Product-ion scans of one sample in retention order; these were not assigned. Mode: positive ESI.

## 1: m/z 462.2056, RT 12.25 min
-----
227.1688 8
229.1308 4
253.1357 6
255.1538 100
256.1437 19
314.0784 27
315.0996 11
339.1757 7
352.1172 6
417.1873 4
418.1819 4
427.1630 13
428.1466 5
442.2411 7
443.1828 7
444.2129 15
445.1699 32
446.1889 8
-----

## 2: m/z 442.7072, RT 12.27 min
-----
186.1657 100
187.1780 8
265.2238 5
282.2567 13
283.3470 3
300.2483 42
301.2037 7
301.3698 3
318.1125 2
338.2241 3
355.1160 3
398.4884 3
407.2584 6
423.3917 4
424.4506 21
425.1888 10
425.4269 4
425.9308 3
-----

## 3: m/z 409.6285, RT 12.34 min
-----
199.0941 9
209.1599 5
211.1183 73
212.1166 13
213.1207 5
225.1308 5
245.1408 5
251.1278 12
253.0894 5
265.0898 5
267.1768 10
269.1571 100
270.1558 23
281.1333 5
285.1576 8
307.2199 4
391.2644 18
392.2383 8
-----

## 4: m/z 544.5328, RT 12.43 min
-----
175.1353 15
281.2270 22
305.1437 13
319.1177 11
323.1249 10
375.1469 19
392.1172 10
393.1885 17
420.1526 40
438.2119 21
474.1464 12
483.1645 11
498.2494 25
508.2026 42
509.1888 41
526.2332 100
527.1873 45
528.2456 17
-----

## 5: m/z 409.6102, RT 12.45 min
-----
195.0797 7
199.0834 6
211.0952 64
225.0873 6
251.0610 14
265.0304 5
267.1540 13
269.1125 100
270.0932 15
271.1783 7
283.1458 6
284.1640 6
285.1436 8
307.1642 6
390.2551 6
391.1840 29
392.2445 13
393.2285 25
-----

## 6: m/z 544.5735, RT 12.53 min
-----
295.2098 6
325.1866 6
359.2003 6
375.2000 10
411.2781 6
420.2292 18
436.1434 13
438.2084 11
491.1859 7
498.1896 15
499.1117 7
508.1626 16
509.1747 17
510.2476 11
525.3489 13
526.2203 100
527.1917 37
528.2101 13
-----

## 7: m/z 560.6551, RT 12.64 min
-----
179.0550 9
255.1321 12
281.2009 10
295.2407 10
305.1987 10
323.2205 57
324.1974 18
344.0822 14
424.1676 6
452.2401 7
478.1689 19
492.1880 100
493.1740 23
510.2535 13
511.1833 10
528.2386 15
542.2100 26
543.1779 10
-----

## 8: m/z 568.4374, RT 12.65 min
-----
241.1156 25
291.2770 22
299.0320 29
312.1866 27
317.0667 22
323.2302 26
371.1448 26
397.2995 23
404.1962 100
405.1637 28
417.2119 21
507.2155 21
522.2705 25
539.1265 22
540.1741 23
550.3995 39
551.3066 31
552.3450 21
-----

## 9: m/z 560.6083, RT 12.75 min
-----
281.1571 12
283.2154 12
295.2314 10
323.2149 38
324.2186 12
344.0727 17
478.1310 11
492.1641 100
493.1768 24
497.3052 10
498.2877 35
516.2653 42
526.2103 12
528.1725 15
541.3514 11
542.2349 45
543.2056 19
544.2084 20
-----

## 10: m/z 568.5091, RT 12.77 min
-----
289.0861 39
312.1151 17
313.1518 18
319.1923 16
364.2464 41
371.1198 15
434.3213 27
452.2812 55
453.3302 22
454.3095 16
460.1628 26
470.2968 82
471.3235 16
524.2111 20
549.1775 34
550.3223 100
551.3254 56
552.2950 24
-----

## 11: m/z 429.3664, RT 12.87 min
-----
269.1831 5
283.1971 10
285.1599 21
287.1101 8
309.1834 6
315.1440 10
341.1138 5
365.2753 10
381.2524 6
383.2504 35
384.2650 6
391.2651 6
393.2511 52
394.2277 13
409.2454 36
410.2372 20
411.2909 100
412.2361 19
-----

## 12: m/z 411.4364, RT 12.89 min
-----
147.0794 10
245.0367 7
257.1838 7
270.1992 12
271.1395 9
283.1972 10
284.1699 9
285.1653 21
286.2139 13
287.2277 10
365.2573 18
366.2469 7
375.2314 9
382.3111 8
383.3045 10
392.2445 23
393.2677 100
394.2620 25
-----

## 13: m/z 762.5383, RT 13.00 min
-----
323.1304 19
482.2034 19
505.2101 20
507.2171 82
680.2320 21
694.2672 22
718.4059 19
719.3411 21
742.3330 48
743.3508 62
743.6481 22
744.2478 100
744.5399 32
745.0661 22
745.3098 41
745.5862 27
746.1912 27
760.3914 44
-----

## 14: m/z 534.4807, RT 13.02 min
-----
168.0434 11
213.1391 10
234.0950 3
252.0423 4
253.0768 4
283.1703 33
307.2399 9
349.1781 9
367.2563 22
368.1436 5
406.1767 5
424.1637 8
425.1051 3
438.1887 9
498.2372 3
515.3185 5
516.2678 100
517.2576 32
-----

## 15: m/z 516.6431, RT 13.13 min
-----
197.2094 7
234.1348 17
235.1706 6
237.0537 42
283.2303 48
284.2605 11
307.2539 12
308.1821 10
326.1221 32
339.2357 8
366.1823 18
367.1223 9
390.1868 19
392.2434 9
393.2091 9
498.2232 100
499.2820 46
500.2644 30
-----

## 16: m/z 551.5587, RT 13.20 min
-----
255.2109 5
273.0098 57
273.9623 4
292.9839 7
301.1424 100
302.1295 20
302.9906 7
399.2407 6
463.2556 13
464.3627 5
465.2648 6
466.3033 4
492.9611 3
525.2649 6
532.2802 4
533.1820 17
534.2449 9
535.4222 8
-----

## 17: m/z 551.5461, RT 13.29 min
-----
251.0812 25
255.1289 26
273.0619 100
274.0581 12
275.0981 11
301.1910 72
403.2438 10
413.2558 12
422.1700 10
463.1945 36
464.2751 24
505.0910 11
514.2755 18
531.2573 21
532.2505 77
533.2217 50
534.2531 29
535.2677 19
-----

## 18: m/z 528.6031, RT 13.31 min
-----
253.1157 41
273.0564 28
279.1772 44
305.1957 24
323.2102 99
324.2017 31
447.2798 30
449.2624 20
456.1906 55
457.3832 21
458.1700 90
459.2050 21
493.2811 33
507.3634 20
508.3514 18
510.2122 85
511.2781 100
512.2577 21
-----

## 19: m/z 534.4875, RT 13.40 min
-----
168.0439 16
227.1741 5
283.2150 25
307.2075 14
323.2587 5
325.1595 6
349.2559 17
350.2420 4
367.2297 38
368.2052 12
406.1542 15
407.2231 6
424.2029 21
425.1661 7
438.1888 8
516.2994 100
517.2667 30
518.1984 5
-----

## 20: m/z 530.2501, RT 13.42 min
-----
281.1828 7
295.2093 14
297.2335 30
311.2048 8
323.1768 15
377.2158 6
406.1656 7
407.2268 25
408.1822 8
444.2191 7
448.1786 12
467.2569 8
485.2305 10
494.3011 8
495.2478 16
512.2517 32
513.2266 100
514.1979 32
-----

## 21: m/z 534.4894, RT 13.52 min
-----
159.0581 6
168.0684 6
213.1773 6
251.1406 6
252.0511 13
253.0276 7
283.2200 30
284.1836 12
307.1521 7
349.2193 18
367.2018 29
406.1864 13
424.2007 18
438.1989 11
515.2488 22
516.3042 100
517.2509 43
518.3129 7
-----

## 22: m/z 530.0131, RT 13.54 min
-----
227.0355 17
251.0604 48
263.1298 17
269.1837 35
281.1298 38
282.1348 18
295.1944 23
297.2635 19
323.2598 71
388.1945 19
406.1208 28
418.1038 19
419.1656 18
420.1522 26
510.2258 100
511.2330 48
512.2062 63
513.1796 45
-----

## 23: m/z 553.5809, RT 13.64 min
-----
255.0216 3
273.0324 100
274.0681 26
284.2121 5
291.0544 2
292.1761 3
296.2408 2
298.1873 4
303.1598 26
304.2338 6
356.1157 9
376.1781 3
381.1872 2
463.2404 4
465.2719 5
494.9909 2
535.2329 4
535.7109 3
-----

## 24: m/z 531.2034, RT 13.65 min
-----
195.0634 28
233.0522 22
251.0768 98
252.0622 14
279.2333 27
337.2311 10
359.1934 6
361.2293 7
441.2483 32
442.3156 8
455.2174 13
469.2754 9
477.3231 14
495.2921 32
496.3072 16
511.1996 12
513.2689 63
514.2587 100
-----

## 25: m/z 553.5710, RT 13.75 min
-----
206.0531 2
255.0398 10
271.2407 2
273.0481 100
274.1146 11
292.2404 2
301.0843 2
303.1550 49
304.1495 4
312.8967 3
439.2656 3
447.1798 4
484.9983 2
502.4285 4
511.2568 4
535.1481 6
-----

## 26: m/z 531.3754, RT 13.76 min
-----
233.0914 22
251.0858 50
252.0982 8
279.1923 46
361.2590 10
399.3270 10
400.3286 5
449.3200 9
459.2458 12
467.3693 10
477.2809 35
478.2574 11
495.2884 89
496.3010 29
513.2917 100
514.2486 43
515.3003 10
529.3497 44
-----

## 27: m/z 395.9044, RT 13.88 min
-----
241.1266 12
251.1400 34
253.0944 18
267.1497 32
268.1457 100
269.1582 72
270.0771 12
271.1978 11
293.1881 28
307.2151 19
309.1709 13
311.1653 88
312.1648 14
325.2038 19
335.2531 17
376.2978 15
377.3094 92
378.2670 20
-----

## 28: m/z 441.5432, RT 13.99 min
-----
175.0999 11
189.1979 10
259.1447 15
270.2386 17
273.2151 12
331.1512 12
338.2948 10
380.7101 13
395.3156 12
396.0459 10
397.1486 11
405.1810 24
409.2704 33
410.2746 94
411.3610 29
422.2083 16
423.2451 100
424.3317 38
-----

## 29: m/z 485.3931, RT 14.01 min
-----
204.9959 10
206.0772 8
283.0743 8
303.0266 7
305.1438 9
315.1365 22
340.3213 7
415.1288 8
423.1687 12
440.2962 11
441.1833 100
442.2212 7
443.2090 8
466.2880 43
467.0882 13
467.3152 26
468.1847 15
477.8716 7
-----

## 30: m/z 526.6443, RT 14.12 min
-----
270.2330 100
271.2692 8
282.2196 10
283.1868 5
300.1767 20
323.1673 4
327.1640 14
393.2423 6
420.1931 5
461.2313 5
484.1869 5
485.1827 4
491.1938 5
507.2816 6
508.3168 20
508.5310 7
509.3275 8
510.2488 9
-----

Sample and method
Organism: Fungi
MS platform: amaZon X
Preparation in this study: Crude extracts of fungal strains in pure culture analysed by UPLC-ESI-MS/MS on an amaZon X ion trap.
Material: crude extract of pure fungal culture
Method: UPLC-ESI-MS/MS, amaZon X
Setting: root endosphere isolate
Project: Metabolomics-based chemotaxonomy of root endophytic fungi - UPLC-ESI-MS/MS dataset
